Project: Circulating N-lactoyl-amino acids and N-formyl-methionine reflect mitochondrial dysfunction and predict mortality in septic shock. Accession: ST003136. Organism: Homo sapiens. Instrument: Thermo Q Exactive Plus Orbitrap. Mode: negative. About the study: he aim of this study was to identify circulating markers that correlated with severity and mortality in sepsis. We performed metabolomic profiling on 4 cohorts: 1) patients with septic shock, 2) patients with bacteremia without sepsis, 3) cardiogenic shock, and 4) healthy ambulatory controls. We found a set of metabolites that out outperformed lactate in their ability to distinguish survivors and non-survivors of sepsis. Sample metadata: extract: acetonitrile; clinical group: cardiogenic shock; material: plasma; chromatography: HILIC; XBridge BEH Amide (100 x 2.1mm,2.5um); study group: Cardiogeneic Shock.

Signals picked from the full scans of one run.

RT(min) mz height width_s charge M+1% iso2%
1.99 197.043 1.7e5 16 - - -
1.99 140.047 1.5e5 18 - - -
1.99 242.176 1.2e5 22 - - -
1.99 222.040 1.1e5 7 - - -
1.99 221.067 8.8e4 12 - - -
1.99 122.036 6.9e4 23 - - -
1.99 176.072 6.7e4 15 - - -
1.99 196.994 5.4e4 11 - - -
1.99 210.104 4.9e4 20 - - -
1.99 227.129 4.4e4 9 - - -
1.99 145.041 4.2e4 32 - - -
1.99 197.022 4.1e4 6 - - -
1.99 187.098 3.4e4 21 - - -
1.99 217.144 3.3e4 11 - - -
1.99 301.087 3.1e4 15 - - -
1.99 98.967 2.6e4 10 - - -
2.01 80.917 8.2e5 5 - - -
2.01 78.919 7.6e5 5 - - -
2.01 179.035 1.6e5 20 - - -
2.01 125.036 1.1e5 12 - - -
2.01 147.045 8.4e4 16 - - -
2.01 129.031 6.9e4 12 - - -
2.01 96.970 6.8e4 11 - - -
2.01 610.373 5.1e4 13 - - -
2.01 163.051 4.7e4 10 - - -
2.01 114.998 4.6e4 7 - - -
2.01 119.050 4.4e4 12 - - -
2.01 200.129 4.1e4 17 - - -
2.01 104.026 3.4e4 45 - - -
2.01 115.047 2.7e4 7 - - -
2.01 96.978 2.6e4 15 - - -
2.03 151.040 3.2e5 23 1 9 -
2.03 249.994 6.6e4 5 - - -
2.03 251.992 6.4e4 5 - - -
2.03 115.081 5.3e4 9 - - -
2.03 412.984 5.1e4 5 - - -
2.03 132.996 4.5e4 15 - - -
2.05 165.894 7.7e4 4 - - -
2.05 240.972 3.9e4 6 - - -
2.05 88.049 3.0e4 15 - - -
2.05 242.970 3.0e4 6 - - -
2.05 80.913 2.8e4 15 - - -
2.07 267.987 1.4e5 18 - - -
2.07 301.683 5.6e4 17 - - -
2.07 327.660 3.5e4 13 - - -
2.07 239.092 3.0e4 20 - - -
2.07 218.946 2.7e4 5 - - -
2.09 885.550 1.6e5 11 1 51 28
2.09 331.655 1.1e5 15 - - -
2.09 333.653 6.2e4 15 - - -
2.09 303.681 6.1e4 17 - - -
2.09 264.920 4.2e4 15 - - -
2.09 266.918 4.2e4 15 - - -
2.09 371.609 4.1e4 13 - - -
2.09 255.965 4.1e4 11 - - -
2.09 411.011 3.4e4 9 - - -
2.09 216.948 2.9e4 6 - - -
2.09 442.054 2.6e4 16 - - -
2.11 97.041 2.3e5 119 - - -
2.11 127.040 1.4e5 22 - - -
2.11 224.763 5.7e4 18 - - -
2.11 249.977 5.7e4 13 - - -
2.11 356.875 5.2e4 10 - - -
2.11 247.979 5.2e4 15 - - -
2.11 284.733 4.7e4 10 - - -
2.11 174.907 4.6e4 13 - - -
2.11 300.683 4.1e4 11 - - -
2.11 123.056 4.0e4 59 - - -
2.11 286.740 3.8e4 15 - - -
2.11 205.901 2.9e4 6 - - -
2.11 444.052 2.7e4 15 - - -
2.13 161.009 6.9e5 13 1 6 -
2.13 218.896 2.2e5 12 - - -
2.13 158.845 1.9e5 11 - - -
2.13 162.841 1.8e5 11 - - -
2.13 265.989 1.5e5 16 - - -
2.13 296.687 1.4e5 13 - - -
2.13 598.251 1.3e5 15 1 36 -
2.13 529.181 1.2e5 15 1 29 79
2.13 220.894 1.2e5 13 - - -
2.13 373.607 1.2e5 15 - - -
2.13 179.844 1.1e5 17 - - -
2.13 294.688 1.1e5 13 - - -
2.13 577.253 8.2e4 15 - - -
2.13 196.801 7.4e4 13 - - -
2.13 78.921 7.4e4 15 - - -
2.13 176.850 5.8e4 15 - - -
2.13 417.052 5.3e4 18 - - -
2.13 358.873 5.0e4 11 - - -
2.13 167.851 4.9e4 18 - - -
2.13 286.731 4.5e4 11 - - -
2.13 176.905 4.4e4 17 - - -
2.13 253.967 3.7e4 11 - - -
2.13 220.767 3.4e4 18 - - -
2.13 179.930 2.6e4 10 - - -
2.15 184.823 8.0e5 13 - - -
2.15 115.004 3.5e5 12 - - -
2.15 337.004 1.8e5 13 1 13 105
2.15 198.799 1.4e5 13 - - -
2.15 177.869 1.3e5 11 - - -
2.15 181.842 1.1e5 16 - - -
2.15 298.686 9.5e4 12 - - -
2.15 200.797 8.5e4 11 - - -
2.15 179.867 7.2e4 11 - - -
2.15 169.849 6.7e4 18 - - -
2.15 175.871 6.6e4 11 - - -
2.15 415.054 4.8e4 17 - - -
2.15 90.028 3.8e4 24 - - -
2.15 292.691 3.4e4 11 - - -
2.15 857.518 3.1e4 7 - - -
2.15 379.601 2.9e4 11 - - -
2.15 447.205 2.9e4 30 - - -
2.15 248.768 2.9e4 13 - - -
2.17 268.930 6.9e5 13 1 8 95
2.17 100.004 3.7e5 15 - - -
2.17 160.843 3.6e5 11 - - -
2.17 71.014 2.4e5 16 - - -
2.17 532.949 1.4e5 12 1 17 92
2.17 216.898 1.3e5 12 - - -
2.17 377.603 1.2e5 15 - - -
2.17 329.657 1.0e5 15 - - -
2.17 114.986 7.9e4 17 - - -
2.17 178.847 5.6e4 15 - - -
2.17 226.956 5.4e4 12 - - -
2.17 228.954 4.9e4 13 - - -
2.19 72.993 5.9e5 17 - - -
2.19 574.251 3.6e5 15 1 25 93
2.19 375.605 1.7e5 15 - - -
2.19 232.975 1.3e5 12 - - -
2.19 600.247 1.2e5 15 1 30 -
2.19 230.977 1.2e5 12 - - -
2.19 243.765 9.6e4 15 - - -
2.19 861.550 8.1e4 11 1 53 -
2.19 602.285 6.5e4 15 - - -
2.19 118.911 6.3e4 19 - - -
2.19 604.281 6.1e4 15 - - -
2.19 603.350 5.8e4 30 - - -
2.19 160.922 4.8e4 17 - - -
2.19 241.767 4.2e4 13 - - -
2.19 147.066 4.2e4 23 - - -
2.19 323.007 3.8e4 11 - - -
2.19 321.009 3.7e4 6 - - -
2.19 391.667 3.6e4 12 - - -
2.19 389.669 3.6e4 11 - - -
2.19 305.679 3.5e4 17 - - -
2.19 676.160 3.5e4 8 - - -
2.19 680.155 3.2e4 8 - - -
2.19 181.928 2.8e4 7 - - -
2.21 211.072 3.0e5 12 - - -
2.21 222.765 7.4e4 19 - - -
2.21 160.991 6.2e4 16 - - -
2.21 602.261 5.2e4 15 - - -
2.21 678.157 5.2e4 12 - - -
2.21 600.269 4.8e4 13 - - -
2.21 80.893 4.7e4 17 - - -
2.21 245.763 4.5e4 13 - - -
2.21 78.895 4.3e4 16 - - -
2.21 566.365 2.9e4 11 - - -
2.21 283.993 2.6e4 6 - - -
2.23 151.051 6.0e5 13 1 9 -
2.23 305.187 5.4e4 21 - - -
2.23 162.920 4.7e4 17 - - -
2.23 257.078 4.0e4 15 - - -
2.23 112.999 3.6e4 29 - - -
2.23 833.519 3.6e4 11 - - -
2.23 143.021 3.1e4 46 - - -
2.23 99.045 3.0e4 25 - - -
2.23 197.057 2.9e4 7 - - -
2.23 250.766 2.8e4 11 - - -
2.23 103.029 2.8e4 16 - - -
2.23 130.041 2.6e4 38 - - -
2.23 285.991 2.5e4 8 - - -
2.25 122.033 8.1e4 18 - - -
2.25 105.038 7.8e4 22 - - -
2.25 78.942 4.0e4 16 - - -
2.25 584.383 3.8e4 29 - - -
2.25 142.981 3.5e4 17 - - -
2.25 585.331 2.8e4 28 - - -
2.27 111.020 2.7e5 13 - - -
2.27 120.909 6.9e4 18 - - -
2.27 136.877 5.0e4 11 - - -
2.27 194.035 4.9e4 17 - - -
2.27 564.350 3.3e4 28 - - -
2.27 101.021 3.0e4 12 - - -
2.29 113.061 1.2e5 22 - - -
2.29 113.036 9.6e4 13 - - -
2.29 318.017 8.7e4 9 - - -
2.29 316.019 8.5e4 7 - - -
2.29 163.896 6.4e4 9 - - -
2.29 138.875 5.0e4 10 - - -
2.31 73.030 6.0e5 57 - - -
2.31 319.005 2.4e5 9 - - -
2.31 321.002 2.3e5 9 1 9 -
2.31 449.255 2.0e5 32 - - -
2.31 124.040 1.2e5 19 - - -
2.31 74.025 8.0e4 71 - - -
2.31 135.045 5.9e4 22 - - -
2.31 582.341 4.1e4 13 - - -
2.31 539.337 3.4e4 30 - - -
2.31 91.055 3.4e4 13 - - -
2.31 557.355 3.3e4 22 - - -
2.31 139.051 3.0e4 54 - - -
2.31 527.297 2.9e4 15 - - -
2.31 106.047 2.8e4 13 - - -
2.31 198.114 2.6e4 16 - - -
2.33 254.623 4.7e5 21 2 32 -
2.33 561.331 2.5e5 27 - - -
2.33 124.002 2.1e5 50 - - -
2.33 194.997 1.6e5 17 - - -
2.33 106.044 1.1e5 16 - - -
2.33 183.027 8.4e4 13 - - -
2.33 199.109 8.0e4 10 - - -
2.33 120.057 4.0e4 43 - - -
2.33 504.309 3.6e4 26 - - -
2.33 125.047 3.6e4 9 - - -
2.33 178.051 3.5e4 10 - - -
2.33 259.130 2.5e4 9 - - -
2.35 194.053 7.4e4 13 - - -
2.35 143.046 6.9e4 10 - - -
2.35 167.082 5.6e4 16 - - -
2.35 343.212 3.9e4 16 - - -
2.35 194.136 3.4e4 16 - - -
2.35 337.119 3.3e4 18 - - -
2.35 223.020 2.7e4 16 - - -
2.37 537.331 6.5e5 27 1 28 -
2.37 524.278 5.4e5 22 1 29 -
2.37 556.325 3.6e5 12 1 29 7
2.37 478.295 2.5e5 24 1 26 -
2.37 93.035 2.2e5 40 - - -
2.37 480.309 2.2e5 26 1 25 -
2.37 239.079 1.9e5 11 - - -
2.37 580.326 1.1e5 10 1 31 -
2.37 540.331 1.1e5 24 1 27 -
2.37 530.302 1.0e5 10 - - -
2.37 127.001 9.8e4 39 - - -
2.37 216.028 7.9e4 12 - - -
2.37 182.032 5.5e4 13 - - -
2.37 409.236 5.4e4 13 - - -
2.37 596.357 4.8e4 15 - - -
2.37 203.129 4.5e4 27 - - -
2.37 166.984 4.3e4 15 - - -
2.37 279.023 4.3e4 5 - - -
2.37 434.132 4.1e4 5 - - -
2.37 532.299 3.4e4 12 - - -
2.37 636.350 3.3e4 16 - - -
2.37 302.074 3.2e4 6 - - -
2.37 140.986 3.1e4 32 - - -
2.37 576.330 3.1e4 15 - - -
2.37 181.009 3.0e4 12 - - -
2.37 162.056 3.0e4 13 - - -
2.37 289.106 2.9e4 9 - - -
2.37 213.113 2.9e4 10 - - -
2.37 564.331 2.8e4 16 - - -
2.37 498.262 2.7e4 15 - - -
2.40 500.278 5.6e5 22 1 31 -
2.40 275.055 1.9e5 9 - - -
2.40 389.100 1.7e5 9 1 24 -
2.40 452.278 1.6e5 25 - - -
2.40 129.019 1.5e5 18 - - -
2.40 552.331 9.4e4 27 1 35 -
2.40 502.296 7.9e4 19 - - -
2.40 223.134 5.4e4 21 - - -
2.40 176.984 5.3e4 15 - - -
2.40 226.049 5.0e4 9 - - -
2.40 293.971 4.3e4 11 - - -
2.40 474.263 4.0e4 17 - - -
2.40 167.046 3.7e4 11 - - -
2.40 181.054 3.3e4 10 - - -
2.40 241.075 3.0e4 9 - - -
2.40 371.104 2.9e4 5 - - -
2.40 144.067 2.6e4 21 - - -
2.42 130.066 6.4e5 18 - - -
2.42 134.895 4.2e5 6 - - -
2.42 136.892 1.3e5 7 - - -
2.42 99.007 1.1e5 17 - - -
2.42 183.103 1.1e5 23 - - -
2.42 258.044 9.6e4 7 - - -
2.42 526.315 5.8e4 22 - - -
2.42 135.895 5.3e4 4 - - -
2.42 230.023 4.5e4 9 - - -
2.42 195.042 3.8e4 22 - - -
2.42 100.986 3.5e4 10 - - -
2.42 277.156 2.7e4 10 - - -
2.44 132.075 2.8e5 21 - - -
2.44 263.044 9.6e4 7 - - -
2.44 948.355 9.1e4 6 - - -
2.44 510.981 8.8e4 6 - - -
2.44 257.042 6.9e4 10 - - -
2.44 85.066 5.3e4 22 - - -
2.44 512.978 3.4e4 5 - - -
2.44 540.366 3.1e4 18 - - -
2.44 178.062 2.8e4 23 - - -
2.46 516.018 4.8e5 6 1 17 13
2.46 534.946 3.7e5 5 1 20 -
2.46 532.949 3.5e5 6 - - -
2.46 227.067 1.1e5 13 - - -
2.46 114.936 4.9e4 29 - - -
2.46 110.036 4.8e4 17 - - -
2.48 169.123 5.0e4 29 - - -
2.48 570.959 3.2e4 5 - - -
2.50 643.034 1.8e5 7 - - -
2.50 287.089 3.9e4 11 - - -
2.50 107.025 3.0e4 44 - - -
2.52 75.009 4.8e5 7 - - -
2.52 648.076 3.4e5 8 1 33 12
2.52 96.970 2.8e5 12 - - -
2.52 490.978 9.5e4 16 - - -
2.52 179.056 2.9e4 8 - - -
2.54 127.026 7.1e5 6 - - -
2.54 145.051 4.6e5 10 1 9 -
2.54 92.035 2.8e5 85 - - -
2.54 98.007 1.3e5 6 - - -
2.54 510.253 9.3e4 10 - - -
2.54 658.097 7.0e4 12 - - -
2.54 159.066 6.5e4 24 - - -
2.54 164.002 6.3e4 18 - - -
2.54 156.001 5.9e4 61 - - -
2.54 165.019 4.2e4 49 - - -
2.54 297.171 3.5e4 39 - - -
2.56 512.268 6.6e5 8 1 28 -
2.56 103.004 6.3e5 18 - - -
2.56 287.612 4.4e5 8 2 28 -
2.56 213.086 1.7e5 11 2 39 -
2.56 469.226 1.3e5 7 - - -
2.56 173.036 1.2e5 12 - - -
2.56 76.970 1.2e5 13 - - -
2.56 175.097 1.2e5 24 - - -
2.56 100.898 1.2e5 8 - - -
2.56 295.028 1.1e5 11 - - -
2.56 199.098 9.5e4 10 - - -
2.56 515.634 8.7e4 11 2 55 -
2.56 930.308 7.7e4 11 1 55 -
2.56 702.019 6.3e4 11 - - -
2.56 358.997 6.1e4 13 - - -
2.56 309.024 6.1e4 7 - - -
2.56 281.984 5.8e4 10 - - -
2.56 192.067 5.8e4 18 - - -
2.56 170.082 5.6e4 10 - - -
2.56 161.036 5.4e4 12 - - -
2.56 681.097 5.3e4 7 - - -
2.56 721.154 5.2e4 7 - - -
2.56 122.976 5.0e4 39 - - -
2.56 181.087 4.9e4 7 - - -
2.56 218.046 4.9e4 7 - - -
2.56 118.927 4.8e4 13 - - -
2.56 95.980 4.8e4 27 - - -
2.56 469.171 4.8e4 14 - - -
2.56 206.015 4.7e4 6 - - -
2.56 249.045 4.5e4 16 - - -
2.56 185.058 4.4e4 7 - - -
2.56 154.947 3.6e4 10 - - -
2.58 127.026 7.9e5 6 - - -
2.58 205.055 7.7e5 11 1 11 7
2.58 163.033 7.6e5 11 1 9 23
2.58 130.974 7.4e5 13 1 5 9
2.58 343.023 7.3e5 13 1 10 -
2.58 236.093 6.5e5 10 1 13 -
2.58 133.041 4.9e5 12 1 7 -
2.58 409.033 4.8e5 11 1 12 15
2.58 100.787 3.8e5 11 - - -
2.58 929.034 3.6e5 29 1 54 35
2.58 475.004 3.3e5 13 1 17 15
2.58 217.084 3.2e5 11 - - -
2.58 174.043 3.1e5 12 - - -
2.58 137.018 3.0e5 11 - - -
2.58 328.162 2.6e5 8 2 35 -
2.58 552.948 2.6e5 24 - - -
2.58 156.012 2.5e5 14 - - -
2.58 275.036 2.5e5 12 - - -
2.58 699.016 2.4e5 10 2 53 -
2.58 117.055 2.4e5 4 - - -
2.58 172.958 2.4e5 11 - - -
2.58 379.022 2.3e5 7 - - -
2.58 278.048 2.3e5 11 - - -
2.58 209.045 2.3e5 11 - - -
2.58 165.013 2.2e5 12 - - -
2.58 265.051 2.2e5 7 - - -
2.58 151.033 2.0e5 11 - - -
2.58 315.042 2.0e5 14 - - -
2.58 140.989 2.0e5 12 - - -
2.58 389.091 1.9e5 13 - - -
2.58 139.007 1.9e5 16 - - -
2.58 535.026 1.9e5 11 1 21 -
2.58 700.015 1.9e5 8 2 43 -
2.58 109.015 1.9e5 10 - - -
2.58 243.063 1.7e5 10 - - -
2.58 918.544 1.7e5 13 2 91 -
2.58 929.535 1.5e5 7 2 126 -
2.58 657.331 1.5e5 10 1 38 -
2.58 686.058 1.5e5 12 1 34 -
2.58 88.004 1.5e5 8 - - -
2.58 171.068 1.4e5 13 - - -
2.58 272.995 1.4e5 16 - - -
2.58 103.015 1.4e5 7 - - -
2.58 149.035 1.4e5 11 - - -
2.58 206.082 1.4e5 11 - - -
2.58 234.045 1.3e5 8 - - -
2.58 117.929 1.3e5 14 - - -
2.58 453.023 1.2e5 24 - - -
2.58 108.031 1.2e5 10 - - -
